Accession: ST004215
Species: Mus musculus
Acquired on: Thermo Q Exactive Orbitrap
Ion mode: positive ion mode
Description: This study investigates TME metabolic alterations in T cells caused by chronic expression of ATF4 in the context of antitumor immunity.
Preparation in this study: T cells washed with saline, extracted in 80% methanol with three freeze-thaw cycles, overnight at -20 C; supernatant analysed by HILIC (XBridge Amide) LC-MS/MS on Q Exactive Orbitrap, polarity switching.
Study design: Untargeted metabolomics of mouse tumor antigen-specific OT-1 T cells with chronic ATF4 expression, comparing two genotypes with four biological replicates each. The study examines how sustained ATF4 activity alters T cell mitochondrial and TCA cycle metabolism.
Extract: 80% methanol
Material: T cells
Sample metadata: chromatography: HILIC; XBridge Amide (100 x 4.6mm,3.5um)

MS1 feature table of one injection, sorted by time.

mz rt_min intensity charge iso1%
570.4568 3.14 2.0e5 - -
740.5418 3.14 1.4e5 - -
373.1775 3.14 1.3e5 - -
96.0637 3.14 1.1e5 - -
449.3476 3.14 8.4e4 - -
163.1117 3.16 6.1e5 - -
343.1890 3.16 5.3e5 - -
285.0944 3.16 2.5e5 - -
213.1486 3.16 1.7e5 - -
380.2276 3.16 1.5e5 - -
345.1864 3.16 1.4e5 - -
256.1545 3.16 1.1e5 - -
288.2171 3.16 1.1e5 - -
195.1228 3.16 9.1e4 - -
276.1343 3.16 7.4e4 - -
518.2745 3.19 6.6e5 - -
705.4085 3.19 5.3e5 - -
504.2593 3.19 3.7e5 - -
800.3865 3.19 3.6e5 - -
436.3994 3.19 3.6e5 - -
426.3184 3.19 2.9e5 - -
506.2756 3.19 1.9e5 - -
244.1544 3.19 1.9e5 - -
225.1961 3.19 1.6e5 - -
302.1960 3.19 1.2e5 - -
362.2536 3.19 1.0e5 - -
392.2277 3.19 7.9e4 - -
306.1909 3.19 7.0e4 - -
195.1380 3.19 5.7e4 - -
314.1837 3.22 8.1e5 - -
350.2547 3.22 7.3e5 1 20
228.1958 3.22 6.7e5 - -
667.4535 3.22 6.6e5 1 42
716.3298 3.22 3.6e5 - -
351.2390 3.22 2.9e5 - -
446.2192 3.22 2.9e5 - -
423.2964 3.22 1.4e5 - -
353.2200 3.22 1.2e5 - -
231.1127 3.22 8.0e4 - -
290.1963 3.22 6.2e4 - -
408.3682 3.25 5.5e5 - -
274.1649 3.25 4.6e5 - -
396.2256 3.25 3.5e5 - -
432.2961 3.25 2.9e5 - -
279.0933 3.25 2.3e5 - -
320.1966 3.25 1.9e5 - -
358.1525 3.25 1.8e5 - -
262.1650 3.25 1.3e5 - -
118.0901 3.25 1.2e5 - -
787.4507 3.25 1.1e5 - -
251.1643 3.25 8.3e4 - -
216.1594 3.25 6.8e4 - -
207.0876 3.25 6.6e4 - -
271.1904 3.25 5.4e4 - -
418.1857 3.27 7.8e5 - -
214.1801 3.27 2.8e5 - -
320.2066 3.27 2.6e5 - -
536.2497 3.27 1.3e5 - -
118.0818 3.27 1.2e5 - -
505.2432 3.27 1.2e5 - -
272.1494 3.27 1.1e5 - -
346.2225 3.27 8.3e4 - -
308.2069 3.27 6.9e4 - -
231.1339 3.30 6.7e5 - -
234.1487 3.30 3.3e5 - -
585.2701 3.30 2.8e5 1 35
576.3693 3.30 2.1e5 2 82
378.2491 3.30 1.5e5 - -
385.1642 3.30 1.1e5 - -
117.1023 3.30 1.1e5 - -
260.1858 3.30 1.1e5 - -
132.1121 3.30 1.0e5 - -
304.2116 3.30 9.6e4 - -
179.0637 3.30 8.9e4 - -
412.4512 3.30 8.2e4 - -
137.0651 3.30 7.7e4 - -
171.1015 3.30 7.2e4 - -
174.1126 3.30 6.9e4 - -
239.1641 3.30 6.9e4 - -
286.1648 3.30 6.8e4 - -
169.0859 3.30 6.2e4 - -
242.1751 3.30 4.6e4 - -
415.2193 3.33 7.7e5 - -
699.4047 3.33 4.3e5 - -
283.1175 3.33 4.2e5 1 19
448.2326 3.33 3.4e5 1 24
407.2650 3.33 2.2e5 - -
425.1570 3.33 2.0e5 - -
332.2067 3.33 1.9e5 - -
501.3537 3.33 1.6e5 - -
288.1805 3.33 1.3e5 - -
269.1748 3.33 1.2e5 - -
260.1493 3.33 1.0e5 - -
288.2533 3.33 9.6e4 - -
457.3271 3.33 9.4e4 - -
138.9384 3.33 7.9e4 - -
112.8957 3.33 7.2e4 - -
399.1779 3.33 7.0e4 - -
262.2014 3.33 6.0e4 - -
445.2185 3.33 5.2e4 - -
245.1150 3.36 3.2e5 - -
522.2697 3.36 2.2e5 - -
250.1437 3.36 1.2e5 - -
229.1427 3.36 1.0e5 - -
293.1748 3.36 1.0e5 - -
138.1024 3.36 9.8e4 - -
228.1343 3.36 9.8e4 - -
245.1284 3.36 9.5e4 - -
353.2319 3.36 8.3e4 - -
440.4820 3.36 8.1e4 - -
187.1265 3.36 8.0e4 - -
143.0815 3.36 8.0e4 - -
150.0760 3.36 6.9e4 - -
346.2586 3.36 6.8e4 - -
180.1018 3.39 2.7e5 - -
313.2369 3.39 1.0e5 - -
215.1278 3.39 1.0e5 - -
347.2426 3.39 9.7e4 - -
255.1591 3.39 8.1e4 - -
289.2008 3.39 5.0e4 - -
457.1256 3.41 6.0e5 1 31
401.1590 3.41 5.8e5 1 24
345.1308 3.41 4.7e5 - -
324.2014 3.41 4.0e5 1 12
247.1653 3.41 3.4e5 - -
372.2376 3.41 3.1e5 - -
123.0807 3.41 2.3e5 - -
441.1516 3.41 1.9e5 - -
278.1596 3.41 1.6e5 - -
434.1808 3.41 1.6e5 - -
326.2536 3.41 1.5e5 - -
461.2144 3.41 1.4e5 - -
329.1955 3.41 1.3e5 - -
273.1685 3.41 1.3e5 - -
313.2007 3.41 1.2e5 - -
118.0827 3.41 1.2e5 - -
387.2375 3.41 1.1e5 - -
329.1357 3.41 1.1e5 - -
155.1067 3.41 1.1e5 - -
355.2109 3.41 1.1e5 - -
295.1904 3.41 9.9e4 - -
331.2101 3.41 9.9e4 - -
338.2172 3.41 9.8e4 - -
181.1223 3.41 9.3e4 - -
371.2424 3.41 8.7e4 - -
132.1103 3.41 8.1e4 - -
141.0912 3.41 8.0e4 - -
132.0899 3.41 7.5e4 - -
365.2534 3.41 7.5e4 - -
157.0860 3.41 7.4e4 - -
117.0659 3.41 7.2e4 - -
463.2900 3.41 7.1e4 - -
403.2088 3.41 5.8e4 - -
369.2266 3.41 5.7e4 - -
137.0962 3.41 4.9e4 - -
97.0649 3.41 4.1e4 - -
271.1054 3.44 7.7e5 - -
122.0964 3.44 4.4e5 - -
239.1978 3.44 3.4e5 - -
336.2014 3.44 3.0e5 - -
250.1762 3.44 2.6e5 - -
405.2475 3.44 1.3e5 - -
106.0500 3.44 8.7e4 - -
115.0755 3.44 8.5e4 - -
276.1804 3.44 8.4e4 - -
359.1467 3.44 7.3e4 - -
142.0864 3.44 6.2e4 - -
169.1336 3.44 6.1e4 - -
215.1390 3.47 6.2e5 - -
251.1852 3.47 4.7e5 - -
330.2635 3.47 4.5e5 1 13
218.1750 3.47 2.9e5 - -
744.5524 3.47 2.8e5 - -
244.1910 3.47 1.8e5 - -
351.1930 3.47 1.5e5 - -
289.1409 3.47 1.5e5 - -
211.1328 3.47 1.3e5 - -
118.0820 3.47 1.3e5 - -
394.2436 3.47 1.3e5 - -
123.1169 3.47 1.2e5 - -
165.1021 3.47 1.1e5 - -
200.1281 3.47 9.1e4 - -
73.0842 3.47 6.5e4 - -
264.1596 3.47 6.3e4 - -
423.2583 3.47 6.2e4 - -
289.1644 3.47 5.6e4 - -
209.1284 3.47 5.0e4 - -
718.5365 3.50 3.8e5 1 49
219.1127 3.50 3.8e5 - -
164.0739 3.50 2.8e5 - -
246.1699 3.50 1.9e5 - -
187.1441 3.50 1.7e5 - -
382.2434 3.50 1.7e5 - -
868.5508 3.50 1.2e5 - -
186.1124 3.50 1.2e5 - -
267.0993 3.50 1.1e5 - -
415.1727 3.50 9.5e4 - -
350.2170 3.50 8.7e4 - -
183.1016 3.50 8.6e4 - -
703.5816 3.50 8.2e4 - -
